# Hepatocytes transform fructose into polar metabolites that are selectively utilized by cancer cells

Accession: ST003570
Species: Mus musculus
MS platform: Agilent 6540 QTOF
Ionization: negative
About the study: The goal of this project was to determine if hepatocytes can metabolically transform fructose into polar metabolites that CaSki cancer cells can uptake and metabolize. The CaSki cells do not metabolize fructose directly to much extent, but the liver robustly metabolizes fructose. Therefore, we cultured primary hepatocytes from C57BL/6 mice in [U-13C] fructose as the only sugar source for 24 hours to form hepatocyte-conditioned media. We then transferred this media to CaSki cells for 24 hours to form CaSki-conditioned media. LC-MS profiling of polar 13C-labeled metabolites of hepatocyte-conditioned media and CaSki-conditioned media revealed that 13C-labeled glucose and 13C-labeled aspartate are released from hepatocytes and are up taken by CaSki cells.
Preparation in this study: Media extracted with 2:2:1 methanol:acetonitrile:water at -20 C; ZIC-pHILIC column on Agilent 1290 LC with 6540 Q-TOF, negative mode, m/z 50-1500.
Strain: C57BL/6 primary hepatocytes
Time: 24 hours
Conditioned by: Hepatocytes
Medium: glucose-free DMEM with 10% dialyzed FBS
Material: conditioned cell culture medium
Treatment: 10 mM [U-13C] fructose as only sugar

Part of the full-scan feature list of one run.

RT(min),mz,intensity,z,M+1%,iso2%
3.40,116.936,2.3e3,-,-,-
3.40,201.116,1.3e3,-,-,-
3.40,1082.737,1.0e3,-,-,-
3.40,135.944,9.4e2,-,-,-
3.40,214.834,8.7e2,-,-,-
3.42,153.032,2.6e3,-,-,-
3.42,694.958,1.1e3,-,-,-
3.42,185.972,1.0e3,-,-,-
3.42,212.840,8.6e2,-,-,-
3.42,95.063,7.6e2,-,-,-
3.42,80.014,7.5e2,-,-,-
3.44,315.100,2.4e3,-,-,-
3.44,324.981,1.3e3,-,-,-
3.44,547.831,1.2e3,-,-,-
3.44,131.970,1.1e3,-,-,-
3.44,228.015,1.1e3,-,-,-
3.44,1143.704,9.9e2,-,-,-
3.44,878.239,8.8e2,-,-,-
3.44,99.043,8.2e2,-,-,-
3.45,220.085,1.3e3,-,-,-
3.45,792.829,1.2e3,-,-,-
3.45,368.886,1.1e3,-,-,-
3.47,654.982,1.0e3,-,-,-
3.47,142.019,9.0e2,-,-,-
3.47,918.784,8.2e2,-,-,-
3.47,560.330,7.9e2,-,-,-
3.47,845.814,7.4e2,-,-,-
3.49,931.716,1.3e3,-,-,-
3.49,350.875,8.8e2,-,-,-
3.50,230.987,1.4e3,-,-,-
3.50,280.987,1.1e3,-,-,-
3.50,628.937,1.0e3,-,-,-
3.50,944.948,8.2e2,-,-,-
3.52,151.005,2.1e3,-,-,-
3.52,694.939,1.3e3,-,-,-
3.52,196.939,1.2e3,-,-,-
3.52,865.800,1.1e3,-,-,-
3.52,991.244,1.1e3,-,-,-
3.52,147.047,1.1e3,-,-,-
3.52,706.841,1.0e3,-,-,-
